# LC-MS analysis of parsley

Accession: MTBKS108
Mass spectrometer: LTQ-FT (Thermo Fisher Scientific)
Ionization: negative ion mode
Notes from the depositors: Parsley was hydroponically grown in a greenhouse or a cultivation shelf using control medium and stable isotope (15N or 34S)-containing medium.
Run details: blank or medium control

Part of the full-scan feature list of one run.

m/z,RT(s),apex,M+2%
357.246,3976,1.1e3,-
502.520,3976,1.0e3,-
325.163,3976,7.9e2,-
325.152,3976,7.4e2,-
690.936,3978,2.5e3,-
493.130,3978,1.6e3,-
221.842,3978,8.9e2,-
281.986,3981,1.5e3,-
502.504,3981,1.3e3,-
1105.495,3984,1.6e3,-
1381.857,3984,1.6e3,-
219.845,3984,1.2e3,-
552.760,3987,2.0e3,-
520.968,3987,8.7e2,-
750.993,3987,8.2e2,-
789.635,3990,1.6e3,-
450.507,3990,1.2e3,-
502.496,3990,1.2e3,-
506.106,3990,7.2e2,-
333.210,3992,1.8e3,-
518.093,3992,1.2e3,-
921.227,3992,1.1e3,-
504.109,3992,8.1e2,-
957.139,3992,7.5e2,-
552.719,3995,1.2e3,-
551.144,3998,7.6e2,-
522.229,3998,7.5e2,-
519.340,3998,7.3e2,-
394.820,3998,7.2e2,-
551.146,4001,9.5e2,-
421.262,4004,2.6e3,-
552.744,4004,1.9e3,-
368.501,4004,1.1e3,-
425.190,4004,9.1e2,-
345.467,4004,8.8e2,-
520.216,4006,1.9e3,-
540.974,4006,1.2e3,-
482.427,4006,1.1e3,-
614.146,4009,2.6e3,-
221.843,4009,8.4e2,-
690.912,4012,2.4e3,-
552.734,4012,2.0e3,-
1381.791,4012,1.5e3,-
552.728,4012,1.4e3,-
303.199,4012,1.2e3,-
389.236,4012,1.2e3,-
394.812,4012,7.5e2,-
789.615,4015,1.8e3,-
502.487,4015,1.2e3,-
368.491,4015,1.1e3,-
921.214,4015,9.2e2,-
406.902,4015,7.9e2,-
421.262,4018,2.2e3,-
347.226,4018,9.2e2,-
690.940,4020,2.3e3,-
1381.845,4020,1.7e3,-
789.643,4020,1.5e3,-
368.503,4020,1.0e3,-
345.475,4020,9.6e2,-
345.471,4020,9.0e2,-
425.196,4020,8.9e2,-
921.244,4020,8.4e2,-
219.846,4023,1.1e3,-
502.508,4026,1.1e3,-
842.119,4026,7.4e2,-
449.382,4026,7.1e2,-
520.089,4032,1.0e3,-
1118.886,4032,9.0e2,-
419.247,4035,1.9e3,-
750.993,4035,7.1e2,-
614.194,4038,2.3e3,-
690.964,4038,2.3e3,-
371.226,4038,9.5e2,-
519.965,4038,8.3e2,-
789.680,4040,1.4e3,-
1129.420,4040,1.1e3,-
614.203,4043,2.4e3,-
552.781,4043,1.9e3,-
303.199,4043,1.2e3,-
502.528,4046,1.0e3,-
921.271,4046,1.0e3,-
325.167,4046,9.6e2,-
1381.893,4049,1.6e3,-
1105.525,4049,1.5e3,-
493.130,4049,1.2e3,-
527.077,4049,8.6e2,-
435.242,4052,2.3e3,-
417.231,4052,1.5e3,-
449.221,4052,1.0e3,-
289.184,4057,2.1e3,-
345.483,4057,1.1e3,-
368.517,4057,9.5e2,-
394.835,4057,8.1e2,-
1381.871,4060,1.8e3,-
518.093,4060,1.4e3,-
303.200,4063,1.4e3,-
690.933,4063,1.4e3,-
502.502,4063,8.0e2,-
443.224,4063,8.0e2,-
614.205,4066,1.8e3,-
